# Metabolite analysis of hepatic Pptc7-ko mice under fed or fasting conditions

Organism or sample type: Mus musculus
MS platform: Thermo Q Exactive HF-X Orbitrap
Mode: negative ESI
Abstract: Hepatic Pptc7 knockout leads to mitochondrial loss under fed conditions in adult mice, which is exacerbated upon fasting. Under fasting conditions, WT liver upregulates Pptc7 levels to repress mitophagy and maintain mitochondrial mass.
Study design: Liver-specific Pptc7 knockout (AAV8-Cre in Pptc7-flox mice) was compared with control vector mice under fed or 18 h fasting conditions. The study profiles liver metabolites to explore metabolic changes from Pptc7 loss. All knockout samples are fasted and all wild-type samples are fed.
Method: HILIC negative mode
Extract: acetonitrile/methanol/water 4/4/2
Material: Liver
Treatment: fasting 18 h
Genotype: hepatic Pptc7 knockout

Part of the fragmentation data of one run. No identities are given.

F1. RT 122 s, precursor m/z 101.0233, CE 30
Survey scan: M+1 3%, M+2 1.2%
101.023: 100
73.028: 7
62.962: 6
70.073: 6
59.888: 6

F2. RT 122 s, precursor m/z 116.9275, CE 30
116.927: 100
71.049: 59
99.925: 10

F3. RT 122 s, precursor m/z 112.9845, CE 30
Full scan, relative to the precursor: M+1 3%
68.995: 100
112.985: 8

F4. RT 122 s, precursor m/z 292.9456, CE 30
274.881: 100
232.924: 16

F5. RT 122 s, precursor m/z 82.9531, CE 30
82.953: 100
66.958: 3

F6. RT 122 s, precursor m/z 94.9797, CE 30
76.969: 100
94.980: 89
79.956: 17

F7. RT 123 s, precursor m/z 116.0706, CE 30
71.049: 100
99.925: 33
89.013: 15
116.071: 4

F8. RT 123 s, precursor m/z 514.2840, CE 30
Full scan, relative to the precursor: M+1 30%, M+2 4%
514.284: 100
227.023: 1

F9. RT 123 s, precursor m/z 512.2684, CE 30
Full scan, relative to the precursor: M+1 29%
512.269: 100
434.806: 1

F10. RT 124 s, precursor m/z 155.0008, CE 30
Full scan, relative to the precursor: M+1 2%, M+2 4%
59.013: 100
136.936: 3

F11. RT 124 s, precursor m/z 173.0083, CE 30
154.946: 100

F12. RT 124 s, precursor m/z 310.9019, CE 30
274.881: 100
292.891: 58

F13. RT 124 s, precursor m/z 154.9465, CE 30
59.013: 100
154.946: 37

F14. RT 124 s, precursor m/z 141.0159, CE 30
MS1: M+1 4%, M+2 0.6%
59.013: 100
141.020: 34
126.002: 3

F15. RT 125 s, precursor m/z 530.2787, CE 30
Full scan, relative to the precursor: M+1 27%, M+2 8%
530.280: 100
122.975: 3
413.824: 1
226.944: 1
512.785: 1
414.821: 1
226.930: 1
384.996: 1
71.021: 1
98.123: 1

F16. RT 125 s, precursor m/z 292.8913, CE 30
274.881: 100
292.891: 23
232.924: 15

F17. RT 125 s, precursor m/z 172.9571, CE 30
154.946: 100
172.957: 14

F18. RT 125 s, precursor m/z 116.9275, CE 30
116.928: 100
71.049: 60
99.925: 11

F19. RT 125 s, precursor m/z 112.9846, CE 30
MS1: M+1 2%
68.995: 100
112.984: 7

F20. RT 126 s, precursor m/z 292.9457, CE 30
274.881: 100
232.924: 16

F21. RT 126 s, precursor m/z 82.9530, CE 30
82.953: 100
66.958: 4

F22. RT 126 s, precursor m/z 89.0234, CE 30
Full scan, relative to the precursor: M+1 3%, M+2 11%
89.023: 100
71.013: 2
87.008: 2
60.992: 1
83.031: 1

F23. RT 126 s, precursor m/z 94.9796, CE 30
76.969: 100
94.980: 78
79.956: 13

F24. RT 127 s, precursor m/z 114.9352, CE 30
114.935: 100
97.930: 4
71.049: 1

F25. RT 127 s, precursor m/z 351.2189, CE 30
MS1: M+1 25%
351.218: 100
255.233: 37
274.881: 2
333.208: 2
292.891: 1
332.844: 1
117.055: 1

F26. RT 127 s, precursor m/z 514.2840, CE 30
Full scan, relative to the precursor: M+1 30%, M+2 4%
514.284: 100
227.027: 1

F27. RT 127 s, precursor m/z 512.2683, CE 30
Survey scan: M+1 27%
512.268: 100
434.805: 1
412.825: 1
227.041: 1

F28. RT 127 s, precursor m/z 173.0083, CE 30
154.947: 100

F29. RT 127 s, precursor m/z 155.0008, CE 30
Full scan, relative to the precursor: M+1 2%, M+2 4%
59.013: 100
136.936: 3

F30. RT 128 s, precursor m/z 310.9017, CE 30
274.881: 100
292.891: 58

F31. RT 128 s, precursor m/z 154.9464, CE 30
59.013: 100
154.946: 38

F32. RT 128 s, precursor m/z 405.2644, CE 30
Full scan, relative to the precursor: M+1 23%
405.265: 100
134.046: 23
389.268: 12
135.050: 9
371.260: 7
230.160: 5
317.753: 4
363.282: 4
135.044: 3
167.131: 3
145.883: 3
145.988: 3
119.102: 3

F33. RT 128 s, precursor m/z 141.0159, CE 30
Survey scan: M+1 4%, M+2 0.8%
59.013: 100
141.020: 48
82.105: 4
95.046: 3

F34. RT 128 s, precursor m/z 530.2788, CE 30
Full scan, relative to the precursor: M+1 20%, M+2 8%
530.279: 100
122.975: 1
512.784: 1
226.942: 1
413.823: 1
414.822: 1

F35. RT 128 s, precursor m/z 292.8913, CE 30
274.881: 100
292.891: 24
232.924: 15

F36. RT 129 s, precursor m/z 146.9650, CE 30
61.987: 100
57.975: 4

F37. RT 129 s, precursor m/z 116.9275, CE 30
116.928: 100
71.049: 53
99.925: 9

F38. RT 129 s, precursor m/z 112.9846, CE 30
68.995: 100
112.984: 8

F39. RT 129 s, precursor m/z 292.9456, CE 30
274.881: 100
232.924: 14

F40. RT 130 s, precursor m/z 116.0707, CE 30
71.049: 100
99.925: 43
89.013: 13
116.071: 3

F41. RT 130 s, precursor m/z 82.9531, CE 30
82.953: 100
66.958: 4

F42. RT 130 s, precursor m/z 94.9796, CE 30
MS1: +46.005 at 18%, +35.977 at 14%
76.969: 100
94.980: 69
79.956: 10

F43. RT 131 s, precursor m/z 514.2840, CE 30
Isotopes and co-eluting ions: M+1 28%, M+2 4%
514.284: 100

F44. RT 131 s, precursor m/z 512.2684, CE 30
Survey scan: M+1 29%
512.268: 100
434.806: 3
412.825: 1
227.039: 1

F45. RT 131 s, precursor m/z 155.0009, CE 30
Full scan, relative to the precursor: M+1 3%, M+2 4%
59.013: 100
136.936: 5

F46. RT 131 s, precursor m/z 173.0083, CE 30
154.946: 100

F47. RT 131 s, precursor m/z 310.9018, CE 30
274.881: 100
292.891: 58

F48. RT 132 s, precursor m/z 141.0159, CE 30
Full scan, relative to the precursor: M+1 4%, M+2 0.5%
59.013: 100
141.020: 54
94.129: 3

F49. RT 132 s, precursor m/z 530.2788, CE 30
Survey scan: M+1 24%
530.280: 100
512.784: 2
226.937: 1
413.825: 1
122.975: 1
414.823: 1
471.030: 1
348.324: 1
512.166: 1
166.902: 1
72.898: 1
321.853: 1
433.127: 1

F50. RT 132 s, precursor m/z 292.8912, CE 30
274.881: 100
292.891: 23
232.924: 14

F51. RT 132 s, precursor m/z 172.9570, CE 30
154.946: 100
172.957: 14

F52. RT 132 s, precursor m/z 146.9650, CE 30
61.987: 100
57.975: 7

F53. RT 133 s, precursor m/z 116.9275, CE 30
116.927: 100
71.049: 36
99.925: 9

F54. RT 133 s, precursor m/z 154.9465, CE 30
59.013: 100
154.946: 68
136.936: 5

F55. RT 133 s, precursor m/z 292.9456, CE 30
274.881: 100
232.924: 12

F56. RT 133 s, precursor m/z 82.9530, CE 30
82.953: 100
66.958: 4

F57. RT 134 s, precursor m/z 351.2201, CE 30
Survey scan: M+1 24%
351.218: 100
255.233: 80

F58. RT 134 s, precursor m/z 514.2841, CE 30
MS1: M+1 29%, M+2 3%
514.284: 100

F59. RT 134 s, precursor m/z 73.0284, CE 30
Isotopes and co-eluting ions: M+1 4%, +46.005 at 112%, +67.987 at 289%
73.028: 100
72.992: 5
72.988: 2
73.070: 1
73.068: 1

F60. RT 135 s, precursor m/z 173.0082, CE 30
154.946: 100
